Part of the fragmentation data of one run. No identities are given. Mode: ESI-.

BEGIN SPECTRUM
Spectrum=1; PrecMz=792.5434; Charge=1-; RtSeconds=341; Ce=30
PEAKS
• 117.5757	11
• 118.8145	12
• 139.6539	10
• 149.9573	12
• 183.3182	12
• 689.2396	12
• 792.5487	100
END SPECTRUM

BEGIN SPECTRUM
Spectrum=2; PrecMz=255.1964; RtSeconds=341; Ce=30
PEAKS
• 87.0082	13
• 255.1980	100
END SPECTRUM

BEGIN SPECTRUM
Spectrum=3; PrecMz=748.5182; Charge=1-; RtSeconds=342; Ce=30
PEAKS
• 129.8778	5
• 748.5189	100
END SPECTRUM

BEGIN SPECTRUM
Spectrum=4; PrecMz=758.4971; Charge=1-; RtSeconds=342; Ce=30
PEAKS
• 134.0781	28
• 174.9391	30
• 188.9620	28
• 249.1870	89
• 267.2312	54
• 269.2484	100
• 275.2034	42
• 281.2509	39
• 291.1954	66
• 301.2184	46
• 309.2070	75
• 466.2972	38
• 758.5059	51
END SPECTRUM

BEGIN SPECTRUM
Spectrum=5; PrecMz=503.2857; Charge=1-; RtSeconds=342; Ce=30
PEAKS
• 59.0139	100
• 124.8568	44
• 169.1740	43
• 425.2290	53
END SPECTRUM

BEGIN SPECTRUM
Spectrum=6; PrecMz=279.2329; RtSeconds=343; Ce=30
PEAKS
• 97.1327	7
• 279.2333	100
END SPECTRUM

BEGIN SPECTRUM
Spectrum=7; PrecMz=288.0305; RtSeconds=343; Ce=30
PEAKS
• 59.0138	100
• 185.9624	4
• 203.9741	9
• 227.9729	15
• 228.9839	5
END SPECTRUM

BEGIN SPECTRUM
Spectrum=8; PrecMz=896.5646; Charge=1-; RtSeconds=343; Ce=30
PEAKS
• 136.1208	18
• 146.9072	13
• 152.9964	14
• 281.2493	100
• 315.1967	18
• 506.3284	18
• 578.5338	14
• 691.4166	15
END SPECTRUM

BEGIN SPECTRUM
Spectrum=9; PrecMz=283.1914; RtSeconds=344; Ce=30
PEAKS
• 283.1837	1
• 283.1990	1
• 283.2643	100
• 283.3300	1
• 283.3462	1
END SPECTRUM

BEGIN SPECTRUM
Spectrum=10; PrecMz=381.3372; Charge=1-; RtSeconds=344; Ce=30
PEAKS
• 111.9124	15
• 124.1302	16
• 217.0022	30
• 283.2660	16
• 381.3411	100
END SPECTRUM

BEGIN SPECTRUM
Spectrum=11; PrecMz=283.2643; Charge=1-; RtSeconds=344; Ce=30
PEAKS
• 283.1836	1
• 283.1986	1
• 283.2642	100
• 283.3294	1
• 283.3463	1
END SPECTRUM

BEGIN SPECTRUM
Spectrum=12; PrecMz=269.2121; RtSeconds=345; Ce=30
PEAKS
• 72.9931	28
• 269.2128	100
END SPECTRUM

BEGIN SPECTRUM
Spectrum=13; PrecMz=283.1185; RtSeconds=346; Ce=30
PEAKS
• 282.2531	1
• 283.1841	1
• 283.1989	1
• 283.2643	100
• 283.3300	1
• 283.3463	1
END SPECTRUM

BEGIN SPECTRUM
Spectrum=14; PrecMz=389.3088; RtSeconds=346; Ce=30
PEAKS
• 52.7301	7
• 54.6768	6
• 59.0138	100
• 95.9122	6
• 119.4551	6
• 164.1080	5
• 185.5386	6
END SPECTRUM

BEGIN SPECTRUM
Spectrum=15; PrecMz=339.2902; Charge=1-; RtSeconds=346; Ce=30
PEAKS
• 59.0140	13
• 219.1877	9
• 220.0954	8
• 276.3189	9
• 321.2448	12
• 333.8019	10
• 339.2925	100
END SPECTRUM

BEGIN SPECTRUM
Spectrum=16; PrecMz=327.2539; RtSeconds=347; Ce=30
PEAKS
• 59.0140	69
• 199.2321	27
• 225.9052	29
• 327.2561	100
END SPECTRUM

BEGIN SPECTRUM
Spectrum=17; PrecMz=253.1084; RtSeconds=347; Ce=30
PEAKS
• 56.9841	20
• 59.0138	23
• 83.9461	18
• 209.1540	100
• 253.1076	26
END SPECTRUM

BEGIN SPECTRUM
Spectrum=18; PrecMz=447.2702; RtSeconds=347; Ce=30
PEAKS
• 59.0139	100
• 87.0090	52
• 283.2647	98
• 359.1038	41
• 365.2690	62
END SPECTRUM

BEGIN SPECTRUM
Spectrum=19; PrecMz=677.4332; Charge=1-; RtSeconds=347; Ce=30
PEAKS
• 100.9338	31
• 116.0848	26
• 249.1167	27
• 254.9797	29
• 350.9604	25
• 520.8203	26
• 677.4337	100
END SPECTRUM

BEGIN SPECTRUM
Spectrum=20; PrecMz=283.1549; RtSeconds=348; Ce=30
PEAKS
• 283.1990	1
• 283.2643	100
• 283.3301	1
• 283.3462	1
END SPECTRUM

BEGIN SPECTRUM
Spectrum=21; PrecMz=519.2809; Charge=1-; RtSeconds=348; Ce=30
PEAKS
• 59.0139	100
• 61.1849	38
• 98.7503	44
• 149.5260	44
• 174.5009	37
END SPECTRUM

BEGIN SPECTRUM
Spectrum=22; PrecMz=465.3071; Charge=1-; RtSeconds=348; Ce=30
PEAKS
• 59.0139	100
• 85.8741	24
• 365.1000	25
• 405.8702	28
END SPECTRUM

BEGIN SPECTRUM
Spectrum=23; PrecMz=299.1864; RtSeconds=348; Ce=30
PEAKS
• 59.0139	100
• 68.8781	25
• 87.0089	56
• 217.0029	68
• 255.9047	34
• 290.2860	29
• 299.1897	92
END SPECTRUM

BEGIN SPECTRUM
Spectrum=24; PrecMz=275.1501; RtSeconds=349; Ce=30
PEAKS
• 59.0139	69
• 87.0090	38
• 143.0712	43
• 149.9480	30
• 275.1519	100
END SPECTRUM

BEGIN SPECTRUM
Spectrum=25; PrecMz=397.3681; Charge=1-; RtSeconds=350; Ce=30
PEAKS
• 59.0139	100
• 87.9506	70
• 97.0665	78
• 100.9332	71
END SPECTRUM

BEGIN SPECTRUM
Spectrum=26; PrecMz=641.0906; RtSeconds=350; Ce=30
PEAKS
• 94.9971	74
• 126.1208	62
• 180.0600	71
• 295.2644	100
• 416.2660	69
• 539.2861	66
END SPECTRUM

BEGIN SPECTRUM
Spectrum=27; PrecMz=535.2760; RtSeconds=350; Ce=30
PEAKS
• 59.0139	100
• 61.9884	61
• 66.8858	42
• 113.0613	54
END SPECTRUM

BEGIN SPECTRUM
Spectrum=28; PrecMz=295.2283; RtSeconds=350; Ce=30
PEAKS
• 295.1759	1
• 295.2643	100
• 295.3514	1
END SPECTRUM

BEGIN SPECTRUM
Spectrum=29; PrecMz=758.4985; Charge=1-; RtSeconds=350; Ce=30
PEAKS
• 196.0394	22
• 209.1203	35
• 236.2124	17
• 267.2336	75
• 269.2472	100
• 279.1983	20
• 291.1978	72
• 293.2114	94
• 309.2078	71
• 758.5046	53
END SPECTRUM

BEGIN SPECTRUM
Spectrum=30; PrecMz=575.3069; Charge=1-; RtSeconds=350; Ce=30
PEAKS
• 97.0661	71
• 100.9340	100
• 118.9078	63
• 158.9753	82
• 417.1641	77
END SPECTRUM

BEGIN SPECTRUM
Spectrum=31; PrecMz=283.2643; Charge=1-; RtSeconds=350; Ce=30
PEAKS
• 283.1842	1
• 283.1992	1
• 283.2643	100
• 283.3467	1
END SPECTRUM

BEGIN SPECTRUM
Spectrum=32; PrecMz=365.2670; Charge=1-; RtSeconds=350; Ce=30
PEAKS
• 59.0139	9
• 89.9631	3
• 145.8838	3
• 283.2643	100
• 365.2693	15
END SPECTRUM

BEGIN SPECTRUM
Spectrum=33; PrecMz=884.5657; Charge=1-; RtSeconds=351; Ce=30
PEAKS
• 165.1886	14
• 197.9025	15
• 267.2349	21
• 269.2493	100
• 271.2080	19
• 292.0218	14
• 307.6974	15
END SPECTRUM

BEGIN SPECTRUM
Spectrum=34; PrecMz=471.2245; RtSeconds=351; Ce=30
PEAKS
• 59.0138	100
• 65.6807	32
• 75.2803	37
• 77.6836	30
• 139.7137	30
• 167.1902	31
• 295.2632	82
END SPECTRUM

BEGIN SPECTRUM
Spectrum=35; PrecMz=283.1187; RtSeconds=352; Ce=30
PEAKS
• 283.1990	1
• 283.2643	100
• 283.3297	1
• 283.3462	1
END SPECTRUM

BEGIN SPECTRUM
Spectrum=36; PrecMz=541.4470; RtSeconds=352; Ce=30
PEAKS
• 59.0141	9
• 61.9884	7
• 128.0836	5
• 246.2638	5
• 295.2661	9
• 303.0540	5
• 541.4488	100
END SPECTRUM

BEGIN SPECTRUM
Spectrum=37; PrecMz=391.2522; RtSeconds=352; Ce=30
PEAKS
• 59.0139	55
• 118.9327	16
• 295.2651	100
END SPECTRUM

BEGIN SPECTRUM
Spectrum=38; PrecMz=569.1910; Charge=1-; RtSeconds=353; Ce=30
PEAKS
• 81.0771	14
• 166.0355	16
• 181.1523	14
• 284.2715	16
• 425.0783	36
• 493.1381	100
• 494.1402	22
• 509.1734	35
• 522.9241	15
END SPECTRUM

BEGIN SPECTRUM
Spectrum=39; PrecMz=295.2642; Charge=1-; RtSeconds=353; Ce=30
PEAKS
• 295.2642	100
• 295.3517	1
END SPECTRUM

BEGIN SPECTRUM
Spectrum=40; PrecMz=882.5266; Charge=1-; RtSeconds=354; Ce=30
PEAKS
• 168.0450	24
• 224.8657	18
• 255.2128	36
• 267.2342	37
• 275.9689	24
• 281.2470	20
• 299.2032	40
• 301.2166	100
• 320.1205	19
• 601.1571	21
• 808.5199	37
END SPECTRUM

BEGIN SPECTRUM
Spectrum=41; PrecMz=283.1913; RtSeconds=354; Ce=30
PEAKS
• 283.2642	100
• 283.3295	1
• 283.3466	1
END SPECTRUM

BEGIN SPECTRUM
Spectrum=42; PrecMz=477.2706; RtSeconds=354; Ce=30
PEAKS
• 57.0348	32
• 59.0139	100
• 86.0495	26
• 97.0660	47
• 113.0608	38
• 174.1970	27
• 182.2140	28
• 468.3564	26
END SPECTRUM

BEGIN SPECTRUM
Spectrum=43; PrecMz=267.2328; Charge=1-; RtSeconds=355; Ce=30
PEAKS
• 53.0318	5
• 267.2329	100
END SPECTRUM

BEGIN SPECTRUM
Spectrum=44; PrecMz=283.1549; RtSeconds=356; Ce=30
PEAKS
• 283.2642	100
• 283.3298	1
• 283.3466	1
END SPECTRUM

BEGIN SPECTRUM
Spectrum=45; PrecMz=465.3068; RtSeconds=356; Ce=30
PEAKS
• 59.0139	100
• 61.9883	32
• 213.8857	28
END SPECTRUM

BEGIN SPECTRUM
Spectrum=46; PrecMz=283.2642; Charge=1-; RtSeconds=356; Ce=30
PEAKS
• 283.1836	1
• 283.1987	1
• 283.2641	100
• 283.3292	1
• 283.3466	1
END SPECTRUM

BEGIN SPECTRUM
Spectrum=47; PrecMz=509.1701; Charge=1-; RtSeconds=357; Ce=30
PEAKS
• 224.2159	25
• 364.9731	26
• 425.0752	32
• 493.1422	100
END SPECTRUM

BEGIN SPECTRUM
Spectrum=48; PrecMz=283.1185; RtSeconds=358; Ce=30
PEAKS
• 283.1837	1
• 283.1989	1
• 283.2643	100
• 283.3299	1
• 283.3466	1
END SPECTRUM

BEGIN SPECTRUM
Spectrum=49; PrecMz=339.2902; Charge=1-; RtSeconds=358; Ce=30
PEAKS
• 297.3369	9
• 339.2914	100
END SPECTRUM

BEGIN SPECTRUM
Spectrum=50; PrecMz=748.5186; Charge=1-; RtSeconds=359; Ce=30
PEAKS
• 83.1695	6
• 86.2568	2
• 127.3076	1
• 353.1011	1
• 748.5192	100
END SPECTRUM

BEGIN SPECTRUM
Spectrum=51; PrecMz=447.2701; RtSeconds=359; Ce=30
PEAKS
• 59.0139	73
• 225.9267	28
• 262.3073	29
• 283.2646	79
• 363.1526	100
• 365.2683	66
• 408.2289	36
• 430.2180	38
• 431.2151	100
END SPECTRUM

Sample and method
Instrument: Thermo Orbitrap ID-X Tribrid
Method: negative mode lipidomics, C18
Run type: pooled QC
Run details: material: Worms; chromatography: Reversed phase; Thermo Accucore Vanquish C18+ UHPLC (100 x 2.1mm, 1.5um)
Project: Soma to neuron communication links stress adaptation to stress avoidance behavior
